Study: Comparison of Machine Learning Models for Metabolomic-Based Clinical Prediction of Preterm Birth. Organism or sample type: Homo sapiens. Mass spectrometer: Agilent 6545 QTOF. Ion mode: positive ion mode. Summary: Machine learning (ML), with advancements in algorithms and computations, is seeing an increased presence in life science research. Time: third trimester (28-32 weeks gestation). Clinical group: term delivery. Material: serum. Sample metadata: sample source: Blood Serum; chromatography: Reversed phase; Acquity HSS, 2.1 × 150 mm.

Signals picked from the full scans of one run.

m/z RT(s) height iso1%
203.029 238 8.6e2 -
170.081 238 5.4e2 -
409.203 238 5.3e2 -
205.084 238 4.8e2 -
499.251 239 1.2e3 -
478.251 239 1.0e3 -
124.078 239 7.5e2 -
183.063 239 7.3e2 -
269.186 239 4.5e2 -
214.180 239 4.1e2 -
183.101 239 2.4e3 -
589.319 239 1.9e3 26
654.346 239 1.0e3 44
229.141 239 5.2e2 -
218.139 239 5.1e2 -
418.230 239 4.5e2 -
154.086 239 4.3e2 -
144.081 239 2.3e3 17
501.266 239 5.7e2 -
323.195 239 4.1e2 -
175.034 240 2.9e3 -
189.014 240 9.8e2 -
427.230 240 4.9e2 -
388.219 240 2.1e3 18
151.074 240 1.4e3 -
559.309 240 1.2e3 32
557.293 240 5.4e2 -
265.105 240 5.3e2 -
299.141 240 4.8e2 -
281.135 240 4.4e2 -
764.430 241 7.1e2 -
305.148 241 6.1e2 -
601.319 241 5.7e2 -
179.068 241 2.2e3 -
199.058 241 1.5e3 -
386.204 241 1.5e3 -
363.161 241 1.2e3 -
192.100 241 6.7e2 -
113.096 241 5.2e2 -
301.152 241 4.7e2 -
